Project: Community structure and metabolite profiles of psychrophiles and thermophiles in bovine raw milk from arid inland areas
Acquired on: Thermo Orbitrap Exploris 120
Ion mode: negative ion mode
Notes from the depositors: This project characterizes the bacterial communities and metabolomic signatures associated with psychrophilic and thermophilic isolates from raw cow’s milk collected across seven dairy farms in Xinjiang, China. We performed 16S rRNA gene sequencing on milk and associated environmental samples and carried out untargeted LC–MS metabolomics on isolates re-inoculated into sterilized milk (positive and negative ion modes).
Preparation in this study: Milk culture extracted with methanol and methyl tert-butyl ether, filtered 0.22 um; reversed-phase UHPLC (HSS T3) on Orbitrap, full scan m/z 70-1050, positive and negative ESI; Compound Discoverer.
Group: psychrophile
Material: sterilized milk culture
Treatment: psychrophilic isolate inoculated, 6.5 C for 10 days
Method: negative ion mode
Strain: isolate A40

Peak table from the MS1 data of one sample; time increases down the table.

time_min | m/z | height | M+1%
5.71 | 629.3060 | 1.9e4 | -
5.71 | 154.9991 | 1.8e4 | -
5.71 | 383.1442 | 6.0e4 | -
5.71 | 499.1509 | 3.2e4 | -
5.71 | 234.8208 | 2.5e4 | -
5.71 | 341.2341 | 2.2e4 | -
5.71 | 429.1990 | 1.8e4 | -
5.72 | 405.1719 | 8.4e4 | -
5.72 | 805.3028 | 7.8e4 | 53
5.72 | 455.1440 | 5.4e4 | -
5.72 | 685.2780 | 4.6e4 | 61
5.72 | 299.0275 | 4.3e4 | -
5.72 | 507.3559 | 3.3e4 | -
5.72 | 531.1197 | 3.1e4 | -
5.72 | 257.0702 | 3.0e4 | -
5.72 | 271.0622 | 2.7e4 | -
5.72 | 291.0012 | 3.8e4 | -
5.72 | 730.3259 | 3.3e4 | -
5.72 | 218.8530 | 3.3e4 | -
5.72 | 183.0054 | 2.9e4 | -
5.72 | 166.0515 | 1.7e4 | -
5.73 | 328.1845 | 5.4e4 | -
5.73 | 581.1407 | 3.3e4 | -
5.73 | 296.8304 | 2.5e4 | -
5.73 | 115.0042 | 2.4e4 | -
5.73 | 160.9399 | 2.3e4 | -
5.73 | 393.1054 | 1.8e5 | 24
5.73 | 773.2980 | 1.3e5 | 52
5.73 | 238.9136 | 1.2e5 | -
5.73 | 755.2871 | 1.2e5 | 47
5.73 | 653.2734 | 6.8e4 | 49
5.73 | 827.1659 | 3.3e4 | -
5.73 | 316.7801 | 3.1e4 | -
5.73 | 543.2903 | 3.0e4 | -
5.73 | 529.2558 | 2.5e4 | -
5.73 | 256.8472 | 1.7e4 | -
5.74 | 171.8321 | 1.7e5 | -
5.74 | 361.1676 | 3.3e4 | -
5.74 | 713.2398 | 2.9e4 | -
5.74 | 464.1497 | 2.6e4 | -
5.74 | 405.3055 | 2.6e4 | -
5.74 | 198.0052 | 2.0e4 | -
5.74 | 365.2009 | 4.5e4 | -
5.74 | 503.0554 | 3.9e4 | -
5.74 | 669.4530 | 3.6e4 | -
5.74 | 143.0355 | 2.8e4 | -
5.75 | 581.0344 | 7.8e4 | -
5.75 | 483.2773 | 3.6e4 | -
5.75 | 876.5088 | 3.2e4 | -
5.75 | 483.0492 | 3.1e4 | -
5.75 | 855.6005 | 3.0e4 | -
5.75 | 642.2715 | 2.9e4 | -
5.75 | 552.1829 | 2.8e4 | -
5.75 | 600.0456 | 2.7e4 | -
5.75 | 799.3676 | 7.8e4 | 46
5.75 | 859.3333 | 3.0e4 | -
5.75 | 884.6882 | 2.8e4 | -
5.75 | 829.5828 | 2.4e4 | -
5.75 | 142.0515 | 2.4e4 | -
5.75 | 325.1530 | 2.3e4 | -
5.75 | 875.6745 | 2.0e4 | -
5.75 | 180.9900 | 1.9e4 | -
5.76 | 497.1536 | 6.2e4 | -
5.76 | 423.1829 | 4.1e4 | -
5.76 | 509.2904 | 3.5e4 | -
5.76 | 702.5164 | 3.0e4 | -
5.76 | 193.0877 | 3.0e4 | -
5.76 | 138.8906 | 2.9e4 | -
5.76 | 930.6118 | 2.7e4 | -
5.76 | 551.3824 | 2.6e4 | -
5.76 | 370.2451 | 2.4e4 | -
5.76 | 313.1822 | 2.2e4 | -
5.76 | 327.1648 | 3.6e4 | -
5.76 | 360.2767 | 3.3e4 | -
5.76 | 766.5416 | 3.0e4 | -
5.76 | 528.1845 | 2.4e4 | -
5.77 | 309.2082 | 3.6e4 | -
5.77 | 679.5662 | 2.2e4 | -
5.77 | 162.0494 | 2.2e4 | -
5.77 | 419.1878 | 1.2e5 | 33
5.77 | 482.0478 | 7.5e4 | -
5.77 | 823.3679 | 3.3e4 | 62
5.77 | 647.3168 | 2.0e4 | -
5.78 | 409.2364 | 1.9e5 | 23
5.78 | 118.9273 | 7.3e4 | -
5.78 | 700.4404 | 4.9e4 | -
5.78 | 796.4815 | 3.6e4 | -
5.78 | 185.0826 | 3.0e4 | -
5.78 | 299.0995 | 2.3e4 | -
5.78 | 194.0830 | 2.1e4 | -
5.78 | 164.0360 | 1.9e4 | -
5.78 | 311.2238 | 6.3e4 | -
5.78 | 138.9712 | 2.7e4 | -
5.78 | 271.1208 | 2.2e4 | -
5.79 | 112.9555 | 4.7e4 | -
5.79 | 335.1854 | 3.1e4 | -
5.79 | 490.1879 | 2.8e4 | -
5.79 | 329.1537 | 2.7e4 | -
5.79 | 700.4995 | 2.0e4 | -
5.79 | 592.1009 | 1.5e5 | 31
